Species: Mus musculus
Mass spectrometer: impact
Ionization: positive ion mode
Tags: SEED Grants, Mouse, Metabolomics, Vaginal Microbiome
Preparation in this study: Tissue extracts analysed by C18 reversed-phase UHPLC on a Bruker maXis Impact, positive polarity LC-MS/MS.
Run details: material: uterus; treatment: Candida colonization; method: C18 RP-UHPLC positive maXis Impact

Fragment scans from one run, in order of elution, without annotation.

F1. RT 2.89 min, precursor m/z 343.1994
mz = 202.107,145.048,123.116,203.112,243.148,162.074,102.090,228.120,284.181,101.022,303.118,95.085,84.080,146.049,99.044,297.899
Abundance = 1000,623,263,140,94,82,71,65,65,54,48,42,39,37,35,28

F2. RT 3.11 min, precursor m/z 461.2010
mz = 461.201,459.185,129.102,202.105,285.132,139.111,199.054,115.089,84.080
Abundance = 1000,165,21,18,14,13,10,10,10

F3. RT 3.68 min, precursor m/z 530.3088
mz = 229.160,155.085,127.089,230.163,70.067,120.083,284.145,302.158,183.152,376.230,156.087,274.161,303.162,231.167,285.151,399.216,217.138,530.307,128.096,377.242,211.150,132.105,233.097,245.136,129.102,86.097,121.088,256.148,371.213,400.220
Abundance = 1000,616,330,172,148,80,76,64,48,37,34,32,26,26,26,25,24,22,17,17,15,15,14,14,14,14,11,11,11,11

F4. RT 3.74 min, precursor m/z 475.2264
mz = 475.227,102.095,229.162,473.295,403.203,70.068,473.212,217.136,202.114,123.118,129.105
Abundance = 1000,147,95,55,44,38,34,27,27,22,21

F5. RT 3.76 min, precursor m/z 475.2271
mz = 475.227,102.094,403.205,473.299,229.155,129.104,143.120,404.207,202.109,123.121,173.132,184.174,86.100,473.196,373.190
Abundance = 1000,193,184,106,67,56,50,47,46,38,35,33,30,30,26

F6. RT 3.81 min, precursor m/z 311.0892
mz = 156.081,156.015,108.047,311.090,92.052,245.110,154.066,218.028,155.073,157.084,173.063,230.085,157.019,141.056,236.039,125.061,109.051,127.053,120.059,110.061,158.010,93.057,65.042,126.067,246.111,219.027,80.053
Abundance = 1000,453,312,220,207,132,102,101,91,85,50,50,39,39,30,26,25,25,21,19,19,16,13,11,11,11,10

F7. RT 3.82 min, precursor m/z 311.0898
mz = 156.081,156.016,108.047,311.090,92.052,245.110,154.065,218.029,155.073,173.063,157.083,141.057,230.088,110.063,127.053,157.018,125.062,109.050,93.057,120.059,126.068,158.012,236.042,246.112
Abundance = 1000,390,341,193,188,118,99,80,77,76,72,39,38,29,28,25,23,19,18,16,14,14,14,12

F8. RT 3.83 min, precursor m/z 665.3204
mz = 665.319,663.301,355.056,86.100,333.074,622.049,129.108,84.084,213.091,357.168,72.087,187.082,427.200,494.805,155.073,286.149
Abundance = 1000,345,59,45,39,37,35,31,28,24,23,21,20,20,18,18

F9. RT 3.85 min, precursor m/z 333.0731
mz = 333.073,156.082,202.116,156.013,157.085,145.056,312.102,108.047,81.072
Abundance = 1000,124,56,49,41,32,31,28,27

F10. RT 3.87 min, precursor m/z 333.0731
mz = 333.074,145.054,202.112,156.082,123.117,108.046,177.057,142.125,331.219
Abundance = 1000,156,119,80,76,64,51,50,50

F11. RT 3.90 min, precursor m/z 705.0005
mz = 129.106,260.116,187.150,86.100,136.081,84.084,104.056,149.079,102.059,668.932,120.084,110.075,84.048,70.069,186.129,373.203,215.147,201.130,669.434,300.130,453.819,175.124,304.124,604.408,101.075,240.143,209.099,244.101,401.183,203.074,604.908,157.102,243.088,214.162,197.136,243.145
Abundance = 1000,469,373,367,344,264,224,191,190,186,184,175,174,170,168,168,165,147,138,128,124,119,114,112,112,108,106,102,100,100,98,88,87,86,85,83

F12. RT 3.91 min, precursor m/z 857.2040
mz = 260.116,129.107,360.204,187.150,149.079,86.100,373.204,725.957,104.056,215.146,300.131,790.509,790.010,726.457,661.430,496.329,397.258,201.131,854.536,854.038,84.084,136.080,102.058,855.535,401.180,243.088,229.127,243.142,157.102,70.068,298.187,186.129,261.168,855.042,304.124,84.049
Abundance = 1000,886,642,517,486,409,383,380,378,344,302,298,292,272,270,251,245,237,234,230,227,217,216,204,187,176,175,175,172,167,166,157,151,150,145,144
